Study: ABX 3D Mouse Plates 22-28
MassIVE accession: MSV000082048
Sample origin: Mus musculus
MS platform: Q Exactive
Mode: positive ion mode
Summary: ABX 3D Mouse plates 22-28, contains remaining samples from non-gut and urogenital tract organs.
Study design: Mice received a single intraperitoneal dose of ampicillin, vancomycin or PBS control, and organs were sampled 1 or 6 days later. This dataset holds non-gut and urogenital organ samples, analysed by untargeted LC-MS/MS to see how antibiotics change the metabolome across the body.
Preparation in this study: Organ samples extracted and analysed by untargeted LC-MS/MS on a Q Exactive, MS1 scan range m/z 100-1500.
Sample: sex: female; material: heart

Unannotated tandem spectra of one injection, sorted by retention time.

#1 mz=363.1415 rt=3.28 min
363.1389|1000
86.0963|144
107.0490|107
345.1687|96
115.0386|93
91.0539|74
109.0645|72
244.8057|67
348.7922|61
322.0406|60
182.0550|57

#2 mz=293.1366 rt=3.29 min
137.0455|1000
163.0388|143
149.0593|97
147.0440|52
91.0538|41
135.0440|41
275.1258|40
79.0542|38
83.0489|38
145.1003|32
229.1220|31
111.0442|30

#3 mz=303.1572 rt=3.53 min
303.1566|1000
242.1003|117
91.0540|86
129.0695|71
285.1510|70
107.0491|69
105.0698|69
93.0697|68
81.0700|68
284.1121|67
243.1004|67
285.1096|64
109.0645|64
161.0607|62
256.1184|60
145.0647|56
119.0849|55
121.0646|54

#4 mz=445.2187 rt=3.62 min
445.2201|1000
427.1689|39
160.0508|34
321.0929|33
301.1405|32
86.0965|32
70.0654|27
67.8836|24
57.0340|23
69.0882|22

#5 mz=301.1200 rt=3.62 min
255.1123|1000
283.1069|405
241.0967|345
227.1176|154
240.0884|95
256.1152|63
242.0999|42
226.0727|41
213.1012|39
210.0915|37

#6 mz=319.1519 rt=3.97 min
319.1513|1000
79.0542|112
67.0545|96
93.0698|90
105.0695|85
117.0697|84
161.0949|82
70.0656|80
213.1286|74
81.0697|73
133.0646|68
155.0854|67
123.0801|64
81.0331|63
131.0852|61
227.1080|61
143.0855|60
185.0947|57

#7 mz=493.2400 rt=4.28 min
184.0733|1000
104.1069|427
463.1729|270

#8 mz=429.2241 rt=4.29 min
411.1738|1000
410.2879|924
91.0542|829
93.0702|824
286.1458|714
147.0815|700
184.0721|678
105.0699|666
273.1096|651
135.0448|598
58.0211|496

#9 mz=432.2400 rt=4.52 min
400.2157|1000
184.0730|856
145.1011|837
129.0697|822
135.0799|792
105.0697|772
119.0850|763
109.0647|712
81.0702|671
95.0488|662
79.0546|661
67.0544|650
131.0852|613
121.0648|592
147.0805|592
93.0700|560
117.0697|547
141.0698|479

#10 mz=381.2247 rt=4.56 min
381.2251|1000
121.0646|135
81.0697|103
125.0595|97
104.1062|90
107.0487|83
111.0432|77
264.9279|74
184.0739|70
109.1010|70
81.0339|69
67.0543|68
57.0337|68
177.0907|67
95.0491|67
105.0697|66
95.0856|64
121.1009|64

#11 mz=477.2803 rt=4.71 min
477.2843|1000
184.0733|80
104.1069|70
104.1149|40
116.0983|37
85.0651|37
142.1216|37
98.9440|35
74.0842|34

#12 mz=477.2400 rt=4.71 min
477.2416|1000
184.0730|100
445.2168|44
360.6592|43
90.8894|43
104.1068|42
243.2094|41
182.1062|40
156.9028|40
152.0522|39
80.9930|34
60.0418|33

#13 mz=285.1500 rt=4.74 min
285.1462|1000
169.1011|123
157.1010|113
267.1736|104
131.0852|99
81.0699|94
159.0796|91
225.1262|90
69.0702|89
143.0858|88
211.1102|81
105.0700|79
119.0852|68
129.0697|67
147.1180|65
197.1330|64
107.0495|64
171.1176|64

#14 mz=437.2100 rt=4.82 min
437.2074|1000
184.0732|447
109.0261|178
279.1587|138
274.1797|137
56.9654|107

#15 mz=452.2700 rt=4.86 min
452.2689|1000
184.0734|128
321.1659|50
369.0683|26
152.9430|24

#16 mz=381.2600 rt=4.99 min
381.2639|1000
129.0542|68
184.0740|58
79.0543|38
237.1463|37
306.6713|37
233.1175|36
86.0237|35
328.8785|34
330.2564|33
88.9479|32
117.0688|32
357.9742|32
211.8517|31
107.0493|30
81.0828|29
63.9718|28

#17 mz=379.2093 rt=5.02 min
379.2075|1000
184.0726|102
105.0699|91
93.0697|86
107.0858|78
95.0853|74
151.1118|70
133.1007|69
121.0646|66
71.0859|63
145.1009|58
149.0603|57
109.1016|54
168.9201|54
256.2472|51
81.0698|50
79.0546|50
262.1524|49

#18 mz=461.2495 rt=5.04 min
184.0728|1000
443.2032|384
86.0963|205
316.7441|177
160.1378|151
65.0446|144

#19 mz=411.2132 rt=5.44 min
411.2148|1000
184.0733|17
357.2385|15
314.7803|14
79.0539|13
111.0437|12
83.9453|12
110.0921|11

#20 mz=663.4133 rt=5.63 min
369.1946|1000
351.1839|941
269.1054|672
285.1003|358
255.0897|303
184.0739|291
267.0913|263
333.1727|262
251.0949|208
229.0742|144
287.1158|72
352.1881|67
86.0966|66
370.1955|59
273.1004|55
392.2076|44
117.8708|39
95.0061|37

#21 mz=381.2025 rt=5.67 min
381.2057|1000
263.1252|37
285.1787|29
210.1142|27
81.0699|27
230.0033|26
184.0730|26
289.2171|24
57.0342|24
104.1068|24
131.0864|21
65.0177|21

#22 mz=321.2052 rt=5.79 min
289.1792|1000
163.0751|962
233.1531|606
321.2100|570
219.1378|366
81.0701|349
93.0699|302
125.0960|299
107.0854|291
79.0543|278
109.0647|261
57.0339|248
135.0804|242
121.0644|210
121.1005|197
271.1683|191
123.0801|187
67.0544|186

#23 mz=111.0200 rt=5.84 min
88.0042|1000
87.0040|464
97.0094|410
89.0018|230
70.9420|203
98.0071|110
77.9989|77
88.9522|70
55.0547|62
96.0092|42
55.0182|41
70.9580|40
67.0545|38
93.0697|37

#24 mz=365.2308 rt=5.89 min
365.2294|1000
71.0856|162
99.0803|141
111.0439|140
209.1149|128
235.1323|119
199.1110|93
347.2196|86
91.0541|86
201.0904|85
129.0542|78
315.1955|76
81.0699|74
217.1223|70
189.1273|67
205.1585|65
157.1014|65
105.0696|63

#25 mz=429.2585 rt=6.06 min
429.2643|1000
184.0725|130
86.0966|35
341.1427|22
414.9336|21
104.8798|16

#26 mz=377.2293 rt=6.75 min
377.2275|1000
184.0733|71
95.0856|63
67.0546|62
327.2330|57
131.0849|53
55.0547|51
93.0699|48
95.0493|48
79.0542|44
145.1010|43
135.1163|42
81.0701|41
69.0702|38
71.0857|33

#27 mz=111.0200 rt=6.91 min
88.0042|1000
87.0040|625
97.0094|414
89.0019|209
70.9420|120
77.9989|86
98.0069|70
96.0091|49
88.9523|41
72.9373|33

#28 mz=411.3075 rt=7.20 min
411.3071|1000
184.0730|406
86.0962|95
342.1376|84
124.9990|70
75.0708|61
57.0856|52

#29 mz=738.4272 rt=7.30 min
184.0731|1000
86.0965|233
185.0770|194
124.9998|72
555.3645|57
186.0781|41
60.0812|39

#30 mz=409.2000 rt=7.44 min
335.1663|1000
169.0258|552
112.9995|317
184.0725|269
333.1500|195
170.0299|64
195.1213|60
365.4502|54
249.2964|53
89.0596|53
146.9739|47
144.9515|43
58.9631|39

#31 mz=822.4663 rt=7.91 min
184.0731|1000
86.0964|211
327.2266|121
88.9973|44
124.9994|33
146.9817|31

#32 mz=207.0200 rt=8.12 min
115.9639|1000
133.9744|258
184.0013|101
165.9906|68
165.1131|37
156.9906|36
116.9719|34

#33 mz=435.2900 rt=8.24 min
169.0259|1000
112.9997|551
331.1778|205
396.1288|66
173.0108|66
116.9716|64
329.1793|61
174.8394|56
174.9899|55
184.0731|52
101.9622|49
57.0702|49

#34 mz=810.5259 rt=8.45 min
184.0731|1000
86.0964|373
146.9816|220
465.7971|63
622.6027|63
162.0197|54
704.7736|53
278.9388|49
181.0634|46
306.2951|46
152.1157|45
82.0006|40
51.0045|37

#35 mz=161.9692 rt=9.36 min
111.9677|1000
151.0697|648

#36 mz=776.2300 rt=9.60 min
91.0573|1000
355.0698|929
299.0606|743
73.0470|540
285.0090|479
359.0281|460
167.0557|302
225.0431|290
371.0998|283
223.0635|273
149.0447|188
429.0880|154
281.0518|131
268.9786|72
300.0631|69
356.0714|63
372.1042|47
297.0811|45

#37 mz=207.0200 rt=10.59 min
115.9639|1000
133.9746|271
184.0013|136
165.9910|106
116.9720|51
156.9897|33

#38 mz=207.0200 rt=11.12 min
115.9639|1000
133.9747|265
184.0015|122
165.9912|45
116.9715|37
156.9906|36

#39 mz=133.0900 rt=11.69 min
89.0596|1000
123.9643|952
64.9275|928
89.0019|291
98.0072|81
118.9674|79
59.9307|49
62.9296|46
55.9046|44
61.8898|42

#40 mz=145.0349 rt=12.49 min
122.0190|1000
121.9660|900
62.9294|145
103.9552|141
84.9596|133
118.9674|79
126.9552|68
97.0075|61
90.9477|48
55.9349|38
